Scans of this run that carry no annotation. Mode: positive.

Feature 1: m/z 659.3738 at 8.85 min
642.6263 <4> | 641.8901 <16> | 630.8903 <3> | 612.6185 <3> | 599.4497 <6> | 598.1602 <3> | 586.5038 <3> | 585.5939 <5> | 575.1372 <4> | 549.3136 <3> |
488.3021 <100> | 487.3492 <29> | 432.3328 <5> | 431.4986 <4> | 377.4477 <3> | 376.2771 <3> | 332.1130 <3> | 321.3774 <7>

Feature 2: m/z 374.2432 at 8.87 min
365.8493 <3> | 357.2528 <21> | 356.2402 <25> | 355.3908 <15> | 339.2684 <6> | 338.3015 <2> | 336.4054 <5> | 319.1131 <100> | 318.2156 <12> | 316.2573 <21> |
314.2553 <6> | 303.2216 <3> | 300.2347 <3> | 290.1675 <14> | 289.0958 <2> | 284.3401 <3> | 263.1438 <4> | 197.0639 <2>

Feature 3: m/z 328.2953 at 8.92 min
311.2365 <19> | 310.1528 <52> | 301.2670 <8> | 259.9301 <9> | 240.1664 <21> | 226.8865 <43> | 206.0894 <100> | 205.0865 <62> | 194.1225 <12> | 180.1082 <64> |
179.1043 <76> | 150.0626 <26> | 149.0594 <34> | 107.9349 <9> | 106.0365 <19> | 105.0333 <43> | 98.9845 <16>

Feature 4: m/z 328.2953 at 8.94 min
311.1869 <52> | 310.2034 <100> | 293.1234 <11> | 292.3512 <14> | 283.2821 <6> | 268.1840 <8> | 255.2244 <7> | 253.0428 <6> | 252.1392 <6> | 251.0317 <7> |
240.1532 <17> | 230.1655 <6> | 206.0447 <25> | 205.0407 <27> | 199.1001 <7> | 179.0678 <12> | 150.0217 <6> | 149.0026 <6>

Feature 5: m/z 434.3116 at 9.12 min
434.3143 <28> | 416.2893 <23> | 405.1237 <4> | 377.0909 <14> | 376.2600 <100> | 350.2428 <17> | 327.6809 <4> | 321.0262 <7> | 244.9986 <26> | 164.9204 <11> |
150.0595 <4> | 147.1167 <14> | 128.9541 <6> | 108.1137 <4> | 98.9841 <7>

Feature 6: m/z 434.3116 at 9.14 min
426.3975 <7> | 417.3571 <29> | 416.3396 <100> | 415.4443 <14> | 389.2720 <19> | 378.2911 <12> | 377.4312 <24> | 376.3952 <95> | 374.2716 <12> | 350.3337 <7> |
335.2956 <5> | 325.0138 <5> | 323.0029 <9> | 322.1937 <7> | 321.0705 <7> | 319.3520 <6> | 221.1078 <5> | 164.9068 <7>

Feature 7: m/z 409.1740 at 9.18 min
394.3193 <100> | 393.3480 <30> | 392.3534 <70> | 391.3272 <65> | 390.3363 <18> | 377.3196 <4> | 374.4207 <8> | 373.4383 <5> | 352.1236 <8> | 349.0612 <10> |
336.2672 <7> | 335.2346 <8> | 327.3049 <7> | 321.2824 <6> | 309.2072 <8> | 308.2983 <7> | 307.2673 <6> | 255.1679 <4>

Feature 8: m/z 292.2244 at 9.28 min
275.2045 <100> | 274.2374 <38> | 273.2356 <4> | 257.2168 <22> | 246.2583 <3> | 239.2649 <8> | 236.2327 <4> | 220.2374 <3> | 210.1974 <3> | 194.2159 <4> |
180.1372 <5> | 173.2217 <2> | 170.0850 <7> | 166.2038 <6> | 163.1739 <4> | 159.1248 <3> | 156.1182 <5> | 148.9676 <6>

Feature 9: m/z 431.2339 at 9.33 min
375.1725 <100> | 319.1096 <58> | 263.0471 <9> | 251.1390 <5> | 210.9506 <2> | 208.9538 <5> | 98.9841 <16>

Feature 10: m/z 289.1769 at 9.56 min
272.2575 <10> | 271.2005 <91> | 270.3186 <14> | 261.2097 <16> | 247.2177 <8> | 245.1973 <6> | 243.1402 <15> | 233.1803 <18> | 231.2533 <5> | 229.1505 <6> |
228.2299 <9> | 227.2531 <53> | 219.2191 <4> | 149.0071 <20> | 135.0529 <6> | 106.9883 <19> | 106.0661 <100> | 87.9972 <25>

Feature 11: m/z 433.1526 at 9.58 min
416.3467 <4> | 415.4444 <9> | 414.3162 <3> | 388.2604 <11> | 387.2880 <10> | 377.1252 <100> | 376.2618 <6> | 375.3026 <3> | 335.2134 <22> | 322.9900 <3> |
321.0286 <47> | 279.0657 <36> | 271.2530 <4> | 244.9766 <16> | 226.9694 <3> | 222.9907 <13> | 215.1208 <14> | 159.0979 <5>

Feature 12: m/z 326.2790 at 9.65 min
309.1818 <55> | 308.3080 <100> | 290.2312 <7> | 281.3444 <13> | 280.2816 <10> | 268.1129 <6> | 267.1152 <7> | 266.1581 <7> | 254.1287 <8> | 253.0889 <11> |
250.9705 <11> | 249.0335 <70> | 207.1305 <5> | 206.0503 <9> | 205.0462 <40> | 200.0708 <8> | 149.1270 <9> | 105.0334 <9>

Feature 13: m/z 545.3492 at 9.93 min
545.3511 <39> | 511.2715 <100> | 510.2768 <41> | 509.2722 <10> | 446.1551 <49> | 445.1599 <25> | 429.1954 <12> | 404.1999 <8> | 385.9174 <6> | 364.0761 <16> |
333.0988 <18> | 331.1044 <11> | 323.9656 <6> | 323.1042 <78> | 322.1097 <24> | 321.1064 <29> | 281.2114 <5> | 263.0430 <6>

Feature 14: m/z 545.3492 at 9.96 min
545.3456 <100> | 528.2404 <9> | 527.2038 <21> | 511.3582 <34> | 510.4239 <9> | 509.2819 <9> | 487.3494 <11> | 486.0125 <5> | 485.1819 <19> | 469.4827 <18> |
451.4742 <7> | 446.1609 <23> | 445.2110 <8> | 413.3846 <5> | 405.2628 <6> | 404.2655 <7> | 364.2178 <5> | 181.0970 <6>

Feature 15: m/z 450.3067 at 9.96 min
394.0897 <6> | 392.2553 <100> | 377.2586 <8> | 374.2445 <48> | 309.9325 <4> | 308.1971 <71> | 178.0510 <3> | 168.9929 <4> | 112.1139 <4> | 107.9834 <3>

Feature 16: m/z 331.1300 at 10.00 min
313.3083 <13> | 312.3596 <3> | 295.3000 <2> | 275.0300 <100> | 271.3114 <8> | 270.2685 <12> | 255.0371 <2> | 253.0540 <3> | 231.0475 <35> | 227.0576 <12> |
209.2031 <2> | 180.9600 <7> | 174.9564 <63> | 149.0842 <3> | 100.9920 <6> | 83.0541 <9>

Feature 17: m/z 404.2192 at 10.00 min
386.2317 <28> | 376.2603 <83> | 349.0584 <58> | 347.0703 <100> | 332.1646 <36> | 320.1982 <77> | 320.1631 <31> | 298.6816 <18> | 233.1172 <68> | 214.0679 <24> |
128.9528 <31> | 118.0750 <20>

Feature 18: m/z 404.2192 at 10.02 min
396.1335 <12> | 387.2346 <68> | 386.2703 <100> | 385.4435 <12> | 376.2782 <63> | 360.2023 <8> | 359.2596 <21> | 347.1728 <11> | 341.2993 <12> | 332.1571 <29> |
330.1365 <10> | 329.1921 <9> | 328.3349 <6> | 321.2812 <11> | 320.0404 <34> | 302.2865 <8> | 233.0254 <9> | 100.1315 <7>

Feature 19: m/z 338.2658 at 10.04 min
336.1415 <5> | 323.8377 <7> | 321.2947 <28> | 320.2501 <100> | 296.3456 <7> | 292.2253 <10> | 283.3288 <6> | 282.1700 <5> | 280.3123 <7> | 278.2755 <7> |
265.8679 <5> | 264.1790 <7> | 260.1823 <5> | 250.1965 <4> | 179.1175 <5> | 156.2002 <4> | 128.0640 <4> | 109.0470 <4>

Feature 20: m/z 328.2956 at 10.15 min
310.1523 <85> | 292.2268 <9> | 282.0992 <5> | 250.0947 <100> | 249.0914 <36> | 232.0838 <4> | 226.8864 <10> | 206.0895 <87> | 205.0863 <59> | 178.0582 <6> |
177.0551 <6> | 172.0475 <16> | 171.0444 <16> | 149.0597 <7> | 106.0368 <9> | 105.0334 <25> | 92.0574 <3> | 91.0538 <5>

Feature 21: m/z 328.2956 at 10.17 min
311.3055 <25> | 310.2187 <100> | 292.2454 <10> | 284.2145 <3> | 283.2992 <5> | 271.2552 <3> | 268.2504 <4> | 253.0960 <6> | 252.1595 <5> | 251.1516 <11> |
250.1847 <22> | 249.2036 <3> | 208.0581 <4> | 207.2460 <6> | 206.1173 <79> | 205.1006 <51> | 175.0401 <4> | 105.0596 <8>

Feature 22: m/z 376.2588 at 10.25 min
359.2268 <16> | 358.2645 <84> | 357.6568 <10> | 331.3104 <12> | 320.1202 <73> | 319.1329 <40> | 318.2828 <28> | 317.2462 <7> | 306.2033 <11> | 303.1930 <7> |
302.1768 <74> | 294.1795 <8> | 293.1675 <100> | 292.1908 <23> | 291.2498 <24> | 275.1767 <15> | 274.0775 <14> | 209.2314 <17>

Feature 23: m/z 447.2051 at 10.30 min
431.1440 <6> | 430.3633 <15> | 429.2355 <7> | 391.1079 <100> | 387.3002 <2> | 353.1551 <71> | 335.1375 <4> | 307.1620 <3> | 297.1478 <3> | 288.9901 <6> |
141.0425 <5> | 85.0615 <2>

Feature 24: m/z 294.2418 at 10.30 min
294.2409 <100> | 277.2165 <55> | 276.2329 <3> | 259.2059 <10> | 249.2217 <4> | 241.1955 <4> | 231.2115 <2> | 221.1904 <2> | 193.1593 <3> | 187.1483 <2> |
179.1432 <4> | 175.1484 <2> | 165.1276 <2> | 161.1328 <3> | 149.1327 <2> | 135.1169 <3> | 121.1012 <3> | 107.0854 <2>

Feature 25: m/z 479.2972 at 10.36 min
462.2771 <34> | 461.4767 <38> | 443.4813 <9> | 436.4073 <5> | 434.4926 <7> | 433.3654 <4> | 423.3158 <13> | 422.3914 <4> | 421.3702 <19> | 419.2792 <14> |
417.7782 <4> | 395.1623 <6> | 392.2837 <100> | 387.2556 <8> | 379.2068 <5> | 366.3047 <4> | 347.3224 <4> | 245.1184 <4>

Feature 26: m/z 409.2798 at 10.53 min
399.1424 <17> | 391.1621 <31> | 375.2867 <31> | 374.3072 <35> | 357.2798 <100> | 356.2946 <38> | 317.2289 <46> | 207.8654 <21> | 195.1387 <29> | 187.1111 <27> |
149.0607 <32> | 130.8593 <20> | 128.9536 <71> | 127.9001 <20> | 120.9423 <19> | 109.1011 <34> | 100.1265 <19>

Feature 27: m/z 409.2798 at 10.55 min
392.3748 <36> | 391.3194 <100> | 381.2809 <5> | 374.3539 <16> | 373.3436 <5> | 363.3212 <26> | 356.3729 <5> | 349.2531 <16> | 347.1951 <4> | 339.3420 <6> |
336.2924 <5> | 335.2935 <7> | 309.3507 <4> | 287.1594 <5> | 255.2421 <6> | 237.1575 <5> | 187.1768 <7> | 179.1328 <4>

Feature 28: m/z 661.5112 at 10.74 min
643.5350 <62> | 587.4416 <7> | 549.4000 <8> | 522.4083 <100> | 474.4113 <20>

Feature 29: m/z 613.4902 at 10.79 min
598.5134 <44> | 597.4776 <28> | 596.0086 <100> | 594.9528 <33> | 581.7372 <21> | 578.4277 <26> | 569.3946 <17> | 554.1000 <31> | 552.8565 <18> | 531.3276 <32> |
529.1025 <23> | 460.4993 <16> | 447.4629 <17> | 406.3474 <17> | 357.2061 <31> | 356.0970 <17> | 348.3180 <16> | 318.2907 <69>

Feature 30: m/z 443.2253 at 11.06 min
435.3692 <7> | 426.3553 <23> | 425.2390 <100> | 411.2523 <8> | 399.3437 <6> | 397.2993 <9> | 396.3871 <19> | 387.3347 <8> | 386.3996 <6> | 384.1026 <6> |
383.2580 <14> | 369.3396 <9> | 367.4066 <10> | 339.2090 <12> | 325.3417 <7> | 311.3326 <6> | 255.2000 <8> | 233.1181 <95>

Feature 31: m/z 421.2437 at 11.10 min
376.2598 <100> | 375.2521 <10> | 321.1437 <6> | 291.1944 <30> | 236.1288 <2> | 235.1195 <2> | 146.9819 <2>

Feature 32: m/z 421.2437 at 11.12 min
403.1884 <4> | 376.2601 <33> | 375.2878 <10> | 337.1677 <22> | 320.1485 <3> | 319.1176 <100> | 235.0777 <3>

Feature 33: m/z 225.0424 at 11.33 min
211.0485 <12> | 208.9964 <50> | 208.1136 <16> | 207.1319 <100> | 197.0793 <6> | 189.1347 <20> | 183.0822 <7> | 179.2250 <16> | 165.0215 <5> | 151.0244 <8> |
141.0871 <5> | 137.0515 <8> | 127.0708 <5> | 123.1120 <6> | 113.0881 <5> | 109.0083 <10> | 105.0615 <25> | 95.1231 <5>

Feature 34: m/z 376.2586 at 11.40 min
359.3491 <9> | 358.3215 <57> | 340.3271 <4> | 320.1985 <5> | 319.0715 <3> | 318.2511 <100> | 316.2476 <7> | 306.2187 <19> | 302.2340 <31> | 294.2751 <8> |
293.1886 <56> | 292.1538 <14> | 278.2135 <6> | 276.2198 <3> | 275.2340 <4> | 272.1611 <3> | 256.2081 <5> | 209.1694 <10>

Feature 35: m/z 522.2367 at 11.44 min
513.4510 <2> | 505.2506 <35> | 504.3354 <18> | 503.5116 <6> | 487.5655 <2> | 486.4383 <3> | 478.2513 <5> | 466.1561 <10> | 464.3847 <3> | 462.2950 <9> |
449.1454 <100> | 337.3861 <3> | 283.1800 <2>

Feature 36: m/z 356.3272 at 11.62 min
339.3326 <37> | 338.3257 <100> | 324.2683 <7> | 320.2866 <7> | 318.3580 <29> | 311.3330 <8> | 300.0333 <32> | 296.3073 <11> | 294.3488 <8> | 284.2810 <10> |
282.2574 <7> | 268.2057 <7> | 256.1581 <13> | 255.1856 <9> | 236.1481 <5> | 234.1934 <16> | 227.1613 <6> | 209.0842 <7>

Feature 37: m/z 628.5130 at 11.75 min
611.5629 <5> | 610.2872 <2> | 517.4258 <12> | 516.4228 <100> | 515.4683 <7> | 490.3802 <5> | 489.4063 <28> | 474.5021 <4> | 377.3206 <3> | 139.9960 <5>

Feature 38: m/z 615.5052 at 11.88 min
599.5312 <23> | 598.4827 <37> | 597.4874 <43> | 580.5110 <32> | 557.3390 <18> | 555.4319 <21> | 531.1508 <24> | 530.3218 <28> | 529.7147 <17> | 513.3548 <20> |
503.4861 <23> | 502.2791 <29> | 497.7463 <32> | 428.7855 <13> | 321.1741 <15> | 320.2664 <100> | 319.2866 <29> | 318.2456 <95>

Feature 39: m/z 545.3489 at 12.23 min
528.3495 <51> | 527.5922 <100> | 515.4716 <14> | 513.5046 <23> | 501.4745 <16> | 500.6693 <20> | 489.2546 <15> | 487.5699 <47> | 485.1639 <72> | 471.8114 <15> |
469.5158 <21> | 456.5468 <17> | 447.2880 <39> | 417.4550 <16> | 336.2789 <16> | 263.1480 <16> | 249.9815 <29> | 139.1253 <22>

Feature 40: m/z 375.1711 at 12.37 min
375.1724 <98> | 319.1095 <100> | 263.0471 <27>

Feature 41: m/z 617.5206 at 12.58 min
602.5909 <6> | 601.4287 <15> | 600.4583 <22> | 599.4579 <22> | 573.2792 <6> | 560.3439 <6> | 559.3492 <100> | 558.1642 <13> | 557.3400 <6> | 545.3843 <29> |
540.5447 <8> | 533.2875 <16> | 532.3135 <70> | 531.4038 <6> | 505.3138 <14> | 477.1807 <10> | 441.4588 <6> | 437.3622 <21>

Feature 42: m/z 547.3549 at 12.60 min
538.4873 <4> | 530.4704 <23> | 529.4518 <25> | 511.4713 <5> | 489.4038 <9> | 488.3604 <7> | 487.4027 <100> | 471.4782 <4> | 463.2353 <4> | 452.1333 <4> |
448.3696 <4> | 435.7011 <4> | 392.3369 <5> | 362.4299 <18> | 361.2690 <5> | 249.9633 <3> | 240.2437 <4> | 213.1445 <4>

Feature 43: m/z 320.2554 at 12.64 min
303.3524 <15> | 302.2820 <21> | 301.3332 <10> | 292.3350 <3> | 285.2898 <5> | 266.2202 <3> | 264.0510 <100> | 263.0500 <61> | 262.1991 <3> | 222.2014 <2> |
162.8570 <3>

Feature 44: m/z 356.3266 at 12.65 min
320.2480 <5> | 318.2404 <100> | 293.8704 <4> | 285.0041 <3> | 282.1325 <5> | 234.1202 <13> | 233.1176 <5> | 149.0592 <5> | 128.9540 <5> | 109.1012 <4>

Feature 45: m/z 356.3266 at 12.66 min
339.2061 <15> | 338.2911 <62> | 321.2845 <4> | 320.2783 <10> | 318.2862 <100> | 313.2205 <6> | 310.2809 <5> | 302.1685 <5> | 300.2117 <8> | 299.2659 <6> |
284.2349 <6> | 283.1096 <5> | 282.2085 <4> | 268.1049 <4> | 256.1591 <6> | 254.2078 <5> | 234.1431 <26> | 233.1913 <8>

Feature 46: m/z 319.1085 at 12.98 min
319.1099 <65> | 263.0473 <100>

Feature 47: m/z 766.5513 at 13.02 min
487.3110 <100> | 431.2562 <33> | 375.1748 <13> | 280.2247 <3>

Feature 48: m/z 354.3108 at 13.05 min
337.2596 <21> | 336.3694 <25> | 335.3326 <3> | 318.2764 <100> | 313.1047 <4> | 308.1398 <2> | 298.1810 <5> | 296.2753 <3> | 294.2501 <3> | 285.0460 <3> |
281.2302 <4> | 280.3214 <4> | 270.2137 <3> | 267.0494 <5> | 231.1674 <3> | 192.2362 <3> | 175.0629 <51> | 102.9785 <80>

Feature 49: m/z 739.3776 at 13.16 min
721.6316 <34> | 701.3625 <7> | 693.8083 <5> | 683.7659 <6> | 679.4358 <7> | 658.6118 <5> | 641.6152 <12> | 607.9982 <5> | 580.4418 <5> | 567.4420 <5> |
545.3962 <100> | 531.3674 <17> | 525.5147 <5> | 489.3633 <7> | 442.2902 <9> | 383.3315 <5> | 320.3813 <6> | 253.1763 <20>

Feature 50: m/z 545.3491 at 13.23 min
527.5177 <100> | 526.4359 <34> | 516.4409 <12> | 489.2874 <6> | 486.5330 <41> | 472.4052 <13> | 469.1366 <19> | 455.4447 <24> | 447.6632 <39> | 429.3725 <24> |
427.4442 <8> | 419.3451 <10> | 363.1740 <23> | 360.3916 <11> | 328.3463 <5> | 297.9326 <5> | 216.1839 <13> | 197.0266 <8>

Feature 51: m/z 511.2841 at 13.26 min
502.9932 <3> | 494.3977 <3> | 493.3947 <4> | 455.3084 <25> | 454.2413 <100> | 453.3661 <23> | 451.3515 <3>

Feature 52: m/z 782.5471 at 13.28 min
773.3727 <2> | 765.5427 <6> | 764.6428 <11> | 747.4851 <2> | 723.5800 <4> | 637.1990 <2> | 487.4093 <10> | 296.2167 <100> | 279.2211 <13> | 278.2398 <5> |
261.1327 <2>

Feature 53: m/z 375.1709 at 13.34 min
375.1729 <58> | 319.1098 <100> | 263.0472 <48>

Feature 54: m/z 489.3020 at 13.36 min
433.2408 <19> | 432.2381 <5> | 377.2518 <5> | 377.1784 <100> | 376.1758 <62> | 375.1721 <10> | 321.1158 <12> | 320.1131 <14> | 319.1092 <4>

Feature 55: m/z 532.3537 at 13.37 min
488.3054 <5> | 432.2384 <29> | 431.2325 <7> | 376.1759 <100> | 375.1724 <46> | 320.1135 <11> | 319.1107 <9> | 195.0040 <3>

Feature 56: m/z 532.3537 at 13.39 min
516.3963 <3> | 488.3119 <100> | 487.3896 <19> | 432.2377 <27> | 431.2318 <9>

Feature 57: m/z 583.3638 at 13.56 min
566.5678 <49> | 565.4274 <36> | 549.5485 <12> | 548.3593 <11> | 537.2294 <7> | 525.2501 <100> | 523.5671 <16> | 520.4581 <8> | 509.4538 <8> | 495.4104 <16> |
466.3443 <5> | 390.3744 <6> | 384.2086 <7> | 379.2887 <5> | 376.3524 <27> | 311.0211 <5> | 285.2281 <7> | 279.1491 <6>

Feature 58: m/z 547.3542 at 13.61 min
539.0065 <5> | 538.3456 <12> | 530.4048 <4> | 529.4211 <11> | 511.3416 <3> | 489.3016 <7> | 488.3646 <11> | 487.2726 <100> | 485.5860 <3> | 475.0901 <6> |
462.2171 <2> | 377.3958 <2>

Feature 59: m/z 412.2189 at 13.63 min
412.2206 <74> | 369.2149 <4> | 356.1582 <78> | 355.1502 <100> | 328.1632 <2> | 313.1525 <21> | 257.0898 <4>

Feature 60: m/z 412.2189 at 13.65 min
395.3076 <2> | 394.3079 <3> | 369.2477 <14> | 356.1662 <100> | 355.1598 <32> | 313.1443 <10>

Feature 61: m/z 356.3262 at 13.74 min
339.2750 <29> | 338.3839 <100> | 326.3634 <10> | 320.3580 <14> | 318.1892 <59> | 313.2051 <65> | 310.2222 <14> | 302.2480 <12> | 300.2914 <53> | 296.2794 <14> |
284.2574 <27> | 283.1324 <14> | 268.2206 <16> | 254.9868 <20> | 235.0833 <9> | 234.0781 <20> | 214.9966 <11> | 209.1218 <12>

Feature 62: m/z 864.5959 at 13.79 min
864.6047 <14> | 847.7006 <35> | 846.5803 <30> | 829.7536 <26> | 821.3437 <19> | 806.6788 <100> | 805.9789 <43> | 779.7432 <30> | 777.6535 <55> | 763.5250 <17> |
679.7537 <68> | 679.0298 <16> | 580.3897 <22> | 567.4479 <97> | 532.2671 <18> | 531.3340 <39> | 509.2363 <58> | 320.2887 <17>

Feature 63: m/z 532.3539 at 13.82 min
532.3555 <5> | 487.2977 <31> | 431.2346 <84> | 375.1725 <100> | 319.1097 <4>

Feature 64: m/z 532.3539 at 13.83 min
515.4318 <3> | 487.2904 <100> | 431.1983 <32> | 375.1573 <2>

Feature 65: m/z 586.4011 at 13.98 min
569.2941 <68> | 551.3497 <21> | 539.4145 <6> | 526.2000 <7> | 487.3699 <5> | 475.2880 <91> | 457.2921 <7> | 433.1841 <4> | 419.2635 <100> | 387.3630 <4> |
327.3026 <10> | 325.2572 <7> | 283.3135 <3> | 265.0933 <15> | 195.0472 <3> | 190.9957 <12> | 158.9713 <4> | 134.9504 <31>

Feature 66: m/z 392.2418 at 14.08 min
392.2448 <88> | 308.1874 <49> | 307.1847 <100> | 306.1811 <29>

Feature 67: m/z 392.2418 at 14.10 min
374.2605 <12> | 363.2312 <5> | 309.1181 <4> | 308.1451 <39> | 307.1774 <100> | 306.2105 <28> | 290.1394 <2> | 289.1675 <4> | 224.0869 <3> | 223.0788 <2>

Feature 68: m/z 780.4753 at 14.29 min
780.4735 <23> | 763.5182 <100> | 762.7255 <26> | 758.0460 <22> | 750.1288 <44> | 721.5643 <26> | 720.6602 <55> | 713.1225 <13> | 696.4586 <22> | 695.3191 <31> |
690.6331 <24> | 682.8037 <17> | 678.2851 <18> | 609.4202 <13> | 391.3693 <13> | 390.2864 <21> | 255.2328 <13> | 235.2059 <14>

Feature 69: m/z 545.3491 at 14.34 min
528.7216 <40> | 527.5187 <100> | 526.4029 <33> | 509.4398 <26> | 500.5062 <42> | 487.3898 <37> | 486.3117 <19> | 485.3461 <30> | 469.5282 <38> | 463.3075 <18> |
460.2588 <38> | 446.1843 <27> | 349.3309 <20> | 297.2487 <21> | 266.2859 <33> | 265.2129 <17> | 225.1906 <23> | 215.0618 <22>

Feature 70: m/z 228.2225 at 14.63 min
211.1969 <90> | 193.1857 <100> | 97.9122 <27>

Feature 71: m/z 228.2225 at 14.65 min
211.1919 <100> | 210.1471 <58> | 193.2146 <41> | 192.1686 <26> | 191.1532 <9> | 171.1813 <4> | 156.1371 <3> | 143.1388 <2> | 136.0888 <2> | 135.1219 <2> |
127.0884 <2> | 115.1175 <3> | 114.0389 <3> | 112.1388 <2> | 97.0804 <3>

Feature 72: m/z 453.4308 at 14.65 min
447.9788 <23> | 440.8021 <18> | 405.3076 <19> | 397.1595 <27> | 393.2952 <25> | 329.7201 <18> | 325.7672 <20> | 321.2399 <38> | 312.2611 <87> | 309.2376 <24> |
259.0695 <19> | 191.1836 <18> | 185.1054 <22> | 159.9790 <18> | 149.0607 <29> | 128.9534 <100> | 118.0402 <17> | 116.8354 <17>

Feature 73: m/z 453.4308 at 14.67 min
436.3969 <11> | 435.3374 <27> | 417.4326 <3> | 396.2422 <3> | 395.2944 <6> | 393.2792 <9> | 379.4091 <3> | 372.2535 <8> | 371.3064 <5> | 365.4316 <5> |
312.3650 <21> | 311.3520 <3> | 259.1747 <3> | 228.2065 <56> | 227.1979 <100> | 226.2375 <47> | 195.1431 <3> | 191.2371 <4>

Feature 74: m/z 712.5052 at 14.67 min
487.2981 <4> | 431.2344 <36> | 375.1723 <100> | 319.1097 <11>

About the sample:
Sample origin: Homo sapiens
MS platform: LTQ Orbitrap Velos
Time: 12 hours
Material: Calu-3 2B4 cells
Treatment: MERS-CoV delta16 mutant infection
Method: lipidomics, positive mode
Data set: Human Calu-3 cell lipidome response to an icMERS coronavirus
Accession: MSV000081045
